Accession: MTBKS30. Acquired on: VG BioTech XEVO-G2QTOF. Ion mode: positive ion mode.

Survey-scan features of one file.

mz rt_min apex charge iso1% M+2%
954.374 2.55 1.7e2 - - -
484.223 2.55 1.6e2 - - -
213.077 2.56 3.6e2 - - -
484.200 2.56 2.7e2 - - -
235.140 2.56 3.3e2 - - -
202.949 2.56 2.6e2 - - -
258.125 2.56 1.9e2 - - -
342.213 2.57 4.2e2 - - -
413.084 2.57 2.5e2 - - -
202.953 2.57 2.0e2 - - -
339.048 2.57 1.6e2 - - -
151.072 2.57 1.1e2 - - -
646.241 2.57 3.2e2 - - -
822.290 2.57 2.2e2 - - -
105.069 2.57 2.0e2 - - -
341.134 2.57 1.7e2 - - -
955.368 2.57 1.1e2 - - -
135.100 2.58 2.1e2 - - -
160.096 2.58 1.5e2 - - -
140.042 2.58 1.1e2 - - -
630.239 2.58 1.1e2 - - -
182.986 2.58 2.6e2 - - -
112.018 2.58 1.6e2 - - -
168.061 2.59 2.2e2 - - -
954.335 2.59 2.0e2 - - -
179.032 2.59 1.6e2 - - -
166.085 2.59 2.6e2 - - -
195.066 2.59 2.6e2 - - -
89.507 2.59 1.6e2 - - -
157.083 2.59 1.2e2 - - -
158.118 2.59 1.2e2 - - -
792.285 2.60 4.1e2 1 29 -
207.066 2.60 2.6e2 - - -
454.198 2.60 2.2e2 - - -
616.250 2.60 1.6e2 - - -
778.287 2.60 1.1e2 - - -
646.257 2.60 4.4e2 1 24 -
985.360 2.60 3.7e2 - - -
499.146 2.60 1.7e2 - - -
709.211 2.60 1.1e2 - - -
111.019 2.60 2.7e2 - - -
171.992 2.60 2.6e2 - - -
954.349 2.60 2.1e2 1 69 -
199.987 2.60 1.6e2 - - -
499.134 2.60 1.5e2 - - -
113.060 2.60 1.3e2 - - -
99.079 2.60 1.2e2 - - -
128.951 2.61 3.6e2 - - -
517.148 2.61 2.3e2 - - -
181.053 2.61 1.9e2 - - -
355.109 2.61 1.7e2 - - -
175.073 2.61 1.4e2 - - -
251.129 2.61 1.2e2 - - -
985.347 2.61 3.6e2 - - -
202.949 2.61 2.6e2 - - -
169.089 2.61 1.7e2 - - -
315.124 2.61 1.4e2 - - -
266.165 2.61 1.3e2 - - -
986.367 2.61 1.2e2 - - -
1014.344 2.61 1.2e2 - - -
115.074 2.61 2.4e2 - - -
207.062 2.61 2.0e2 - - -
317.104 2.61 1.3e2 - - -
719.162 2.61 1.2e2 - - -
501.134 2.62 3.1e2 - - -
207.051 2.62 1.5e2 - - -
157.046 2.62 1.2e2 - - -
792.297 2.62 4.4e2 - - -
258.133 2.62 2.8e2 - - -
169.975 2.62 2.6e2 - - -
181.049 2.62 1.4e2 - - -
335.110 2.62 1.4e2 - - -
148.065 2.62 1.3e2 - - -
193.070 2.62 4.2e2 - - -
147.931 2.62 1.6e2 - - -
160.095 2.62 1.2e2 - - -
475.113 2.62 1.2e2 - - -
193.074 2.62 3.7e2 - - -
501.130 2.62 3.5e2 1 18 -
177.050 2.62 2.7e2 - - -
137.064 2.62 1.7e2 - - -
186.954 2.62 1.6e2 - - -
520.162 2.62 1.5e2 - - -
112.015 2.62 1.3e2 - - -
98.986 2.62 1.2e2 - - -
501.149 2.63 2.4e2 - - -
141.958 2.63 2.1e2 - - -
129.018 2.63 1.8e2 - - -
616.241 2.63 1.7e2 - - -
113.964 2.63 1.6e2 - - -
153.128 2.63 1.3e2 - - -
130.050 2.63 1.8e2 - - -
341.061 2.63 1.4e2 - - -
535.145 2.64 1.3e2 - - -
317.089 2.64 1.1e2 - - -
137.059 2.65 4.2e2 - - -
712.205 2.65 2.0e2 - - -
745.123 2.65 1.6e2 - - -
169.981 2.65 1.1e2 - - -
142.088 2.68 4.3e2 - - -
1417.390 2.68 3.4e2 1 86 -
804.135 2.68 3.2e2 - - -
169.972 2.69 1.8e2 - - -
723.165 2.69 1.5e2 - - -
308.090 2.69 1.5e2 - - -
449.186 2.72 2.0e2 - - -
763.119 2.72 1.9e2 - - -
780.121 2.73 1.3e2 - - -
394.587 2.74 2.3e2 - - -
630.240 2.74 2.0e2 - - -
723.192 2.74 1.8e2 1 69 -
175.058 2.74 1.6e2 - - -
386.605 2.74 1.5e2 - - -
619.263 2.74 1.4e2 - - -
674.146 2.76 4.2e2 - - -
727.203 2.76 3.6e2 - - -
718.120 2.76 2.8e2 - - -
809.119 2.76 2.2e2 - - -
1116.192 2.76 2.0e2 - - -
1418.366 2.76 1.5e2 - - -
716.099 2.76 1.3e2 - - -
801.133 2.76 1.3e2 - - -
132.043 2.76 1.3e2 - - -
273.065 2.77 4.3e2 - - -
674.159 2.77 3.9e2 1 30 -
727.220 2.77 3.2e2 - - -
110.020 2.77 3.1e2 - - -
403.574 2.77 3.0e2 - - -
708.204 2.77 2.8e2 - - -
692.160 2.77 2.3e2 - - -
808.132 2.77 2.2e2 - - -
612.144 2.77 1.1e2 - - -
659.170 2.78 4.3e2 - - -
111.018 2.78 2.4e2 - - -
728.235 2.78 1.8e2 - - -
663.172 2.78 1.6e2 - - -
169.087 2.78 1.3e2 - - -
146.058 2.82 3.1e2 - - -
344.114 2.83 3.7e2 - - -
535.146 2.84 3.2e2 - - -
345.124 2.84 3.0e2 - - -
727.231 2.84 2.8e2 - - -
736.667 2.84 2.8e2 - - -
137.061 2.84 2.7e2 - - -
712.226 2.84 2.6e2 - - -
341.090 2.84 2.0e2 - - -
402.070 2.84 1.2e2 - - -
469.110 2.85 3.9e2 - - -
748.156 2.85 3.7e2 1 50 -
356.113 2.85 2.2e2 - - -
341.063 2.85 2.0e2 - - -
692.141 2.85 1.9e2 - - -
488.125 2.85 1.7e2 - - -
181.082 2.85 1.4e2 - - -
381.562 2.85 1.1e2 - - -
735.661 2.86 4.1e2 2 74 -
382.059 2.86 3.8e2 - - -
706.167 2.86 3.5e2 - - -
1416.369 2.86 3.3e2 - - -
1089.748 2.86 3.1e2 2 151 -
402.571 2.86 2.3e2 - - -
724.202 2.86 1.9e2 1 47 -
171.993 2.86 1.3e2 - - -
489.134 2.86 1.3e2 - - -
313.077 2.86 1.2e2 - - -
500.129 2.86 1.2e2 - - -
659.143 2.86 1.1e2 - - -
190.086 2.88 4.3e2 - - -
736.652 2.88 4.2e2 - - -
659.156 2.88 3.3e2 - - -
705.186 2.88 3.3e2 - - -
1415.344 2.88 2.9e2 - - -
712.205 2.88 2.6e2 - - -
735.159 2.88 2.2e2 - - -
382.068 2.88 2.2e2 - - -
531.117 2.88 2.2e2 - - -
403.084 2.88 2.1e2 - - -
689.169 2.88 2.0e2 - - -
693.219 2.88 1.9e2 - - -
164.035 2.88 1.5e2 - - -
763.113 2.88 1.1e2 - - -
448.110 2.89 3.1e2 - - -
594.242 2.89 2.7e2 - - -
749.166 2.89 2.2e2 - - -
745.148 2.89 2.0e2 - - -
724.178 2.89 1.3e2 - - -
175.063 2.91 1.4e2 - - -
629.156 2.94 3.9e2 - - -
182.982 2.94 1.5e2 - - -
517.127 2.96 3.5e2 - - -
135.043 2.96 3.1e2 - - -
165.091 2.96 1.2e2 - - -
327.107 2.97 2.5e2 - - -
157.047 2.97 2.0e2 - - -
129.054 2.97 1.9e2 - - -
370.085 2.97 1.2e2 - - -
661.178 2.97 1.1e2 - - -
139.035 2.97 1.1e2 - - -
370.109 2.97 1.2e2 - - -
337.096 2.98 3.2e2 - - -
341.133 2.98 2.8e2 - - -
475.130 2.98 2.0e2 - - -
182.989 2.98 1.9e2 - - -
726.227 2.98 1.9e2 - - -
111.041 2.98 1.4e2 - - -
129.018 2.98 1.4e2 - - -
180.103 2.99 3.3e2 - - -
139.039 2.99 1.6e2 - - -
360.101 2.99 1.3e2 - - -
147.043 3.00 1.7e2 - - -
199.990 3.00 1.4e2 - - -
89.505 3.00 1.3e2 - - -
112.014 3.00 1.2e2 - - -
596.169 3.01 3.8e2 - - -
127.074 3.01 2.1e2 - - -
113.961 3.01 1.2e2 - - -
347.124 3.01 3.6e2 - - -
691.174 3.01 3.6e2 - - -
111.020 3.01 3.1e2 - - -
169.084 3.01 1.4e2 - - -
158.003 3.01 1.2e2 - - -
711.211 3.02 1.6e2 - - -
130.964 3.03 3.3e2 - - -
708.168 3.03 2.0e2 - - -
153.126 3.03 1.8e2 - - -
225.148 3.03 1.4e2 - - -
148.062 3.03 1.9e2 - - -
454.015 3.03 1.9e2 - - -
724.203 3.03 1.1e2 - - -
145.064 3.04 3.0e2 - - -
191.066 3.04 2.0e2 - - -
157.052 3.04 1.3e2 - - -
747.174 3.04 1.1e2 - - -
175.147 3.08 4.5e2 - - -
1116.204 3.08 3.6e2 - - -
708.185 3.08 3.3e2 - - -
135.043 3.08 2.9e2 - - -
395.053 3.08 2.9e2 - - -
270.005 3.08 2.3e2 - - -
377.083 3.08 2.1e2 - - -
735.657 3.08 1.6e2 - - -
449.044 3.08 1.1e2 - - -
551.126 3.10 4.4e2 - - -
763.116 3.10 4.4e2 - - -
543.634 3.10 3.9e2 2 70 -
707.164 3.10 2.2e2 - - -
523.732 3.10 2.1e2 - - -
731.189 3.10 2.0e2 - - -
288.022 3.10 1.6e2 - - -
747.163 3.10 1.5e2 - - -
1115.206 3.10 1.2e2 - - -
461.223 3.12 3.6e2 - - -
913.209 3.12 3.5e2 2 80 -
710.216 3.12 3.4e2 - - -
601.089 3.12 2.6e2 - - -
731.169 3.12 2.4e2 - - -
518.142 3.15 1.5e2 - - -
179.032 3.17 2.6e2 - - -
607.148 3.17 2.3e2 - - -
343.089 3.17 1.6e2 - - -
166.089 3.17 1.2e2 - - -
325.068 3.21 2.3e2 - - -
171.992 3.21 1.9e2 - - -
127.077 3.21 1.7e2 - - -
182.985 3.21 1.6e2 - - -
374.078 3.21 1.5e2 - - -
476.171 3.21 1.3e2 - - -
422.136 3.21 2.9e2 - - -
127.074 3.21 2.0e2 - - -
238.055 3.22 1.8e2 - - -
443.215 3.22 1.8e2 - - -
229.158 3.22 1.7e2 - - -
594.267 3.23 3.0e2 - - -
153.088 3.23 1.6e2 - - -
165.090 3.23 1.3e2 - - -
208.136 3.23 1.2e2 - - -
472.244 3.23 3.6e2 - - -
694.285 3.23 2.7e2 - - -
484.201 3.23 2.4e2 - - -
660.175 3.23 1.8e2 - - -
417.208 3.23 1.2e2 - - -
484.221 3.23 1.2e2 - - -
200.128 3.24 4.5e2 - - -
207.061 3.24 1.6e2 - - -
130.048 3.24 1.3e2 - - -
287.104 3.24 1.3e2 - - -
151.074 3.24 1.1e2 - - -
169.976 3.25 2.2e2 - - -
454.018 3.25 1.4e2 - - -
149.095 3.25 1.3e2 - - -
353.088 3.25 2.8e2 - - -
354.090 3.25 1.9e2 - - -
240.159 3.25 1.4e2 - - -
158.003 3.25 1.2e2 - - -
210.148 3.26 4.2e2 - - -
448.217 3.26 4.1e2 - - -
171.151 3.26 1.8e2 - - -
153.090 3.26 1.7e2 - - -
472.233 3.26 1.5e2 - - -
295.101 3.27 3.4e2 - - -
128.947 3.27 2.0e2 - - -
515.121 3.27 1.9e2 1 39 -
205.089 3.27 1.5e2 - - -
343.082 3.27 1.2e2 - - -
325.140 3.28 4.3e2 - - -
694.273 3.28 2.6e2 - - -
405.166 3.29 4.4e2 - - -
130.966 3.29 2.8e2 - - -
517.135 3.29 2.4e2 1 34 -
421.183 3.29 1.4e2 - - -
479.647 3.29 1.3e2 - - -
955.308 3.29 2.8e2 - - -
175.088 3.30 3.1e2 - - -
165.057 3.30 2.0e2 - - -
154.989 3.30 1.9e2 - - -
160.096 3.30 1.3e2 - - -
871.243 3.30 1.3e2 - - -
147.044 3.31 4.0e2 - - -
209.118 3.31 2.3e2 - - -
186.957 3.31 2.2e2 - - -
345.131 3.31 1.2e2 - - -
227.130 3.31 1.1e2 - - -
131.048 3.32 2.6e2 - - -
402.175 3.32 1.7e2 - - -
167.110 3.32 1.3e2 - - -
408.636 3.35 4.1e2 - - -
469.152 3.35 4.0e2 - - -
128.951 3.35 1.9e2 - - -
308.084 3.35 1.7e2 - - -
112.018 3.35 1.4e2 - - -
469.141 3.36 4.1e2 - - -
474.177 3.36 3.4e2 - - -
535.201 3.36 2.4e2 - - -
710.194 3.36 1.8e2 - - -
178.088 3.36 1.8e2 - - -
747.176 3.36 1.6e2 - - -
655.692 3.37 2.6e2 - - -
191.146 3.37 2.1e2 - - -
647.198 3.38 4.2e2 - - -
543.135 3.38 3.6e2 - - -
655.201 3.38 3.1e2 2 41 -
728.169 3.38 2.4e2 - - -
148.060 3.38 1.8e2 - - -
708.199 3.38 1.2e2 - - -
760.094 3.40 4.4e2 1 61 -
139.037 3.40 4.3e2 - - -
175.060 3.40 3.8e2 - - -
337.096 3.40 3.1e2 - - -
147.064 3.40 2.4e2 - - -
171.101 3.40 2.4e2 - - -
710.203 3.40 2.3e2 1 26 -
408.014 3.41 2.1e2 - - -
111.042 3.41 1.9e2 - - -
747.145 3.41 1.9e2 - - -
515.124 3.41 1.9e2 - - -
288.018 3.41 1.7e2 - - -
135.047 3.41 1.4e2 - - -
707.174 3.43 2.5e2 - - -
186.953 3.43 1.3e2 - - -
707.197 3.44 2.7e2 - - -
515.111 3.44 2.1e2 - - -
450.049 3.44 1.8e2 - - -
205.084 3.44 1.6e2 - - -
731.170 3.44 1.3e2 - - -
325.070 3.45 3.8e2 - - -
179.143 3.45 3.6e2 - - -
147.117 3.45 3.4e2 - - -
432.260 3.45 2.5e2 - - -
165.093 3.45 1.4e2 - - -
211.132 3.45 1.2e2 - - -
872.223 3.45 1.2e2 - - -
754.170 3.45 1.2e2 - - -
165.125 3.49 2.6e2 - - -
163.057 3.49 1.5e2 - - -
165.053 3.50 2.3e2 - - -
215.074 3.50 2.3e2 - - -
734.325 3.50 2.2e2 - - -
595.191 3.50 2.2e2 - - -
169.976 3.50 1.7e2 - - -
459.203 3.52 3.7e2 - - -
451.122 3.52 3.4e2 - - -
373.131 3.52 1.4e2 - - -
183.101 3.53 1.3e2 - - -
158.003 3.54 1.9e2 - - -
425.169 3.54 1.4e2 - - -
227.140 3.54 1.2e2 - - -
181.049 3.55 2.4e2 - - -
111.019 3.55 1.9e2 - - -
393.056 3.55 1.9e2 - - -
167.103 3.55 1.1e2 - - -
216.125 3.56 3.4e2 - - -
709.228 3.56 1.8e2 - - -
478.159 3.56 1.7e2 - - -
543.168 3.56 1.5e2 - - -
133.102 3.56 1.4e2 - - -
181.126 3.57 1.2e2 - - -
130.965 3.58 3.1e2 - - -
182.986 3.58 1.7e2 - - -
627.160 3.58 1.4e2 - - -
128.951 3.61 2.6e2 - - -
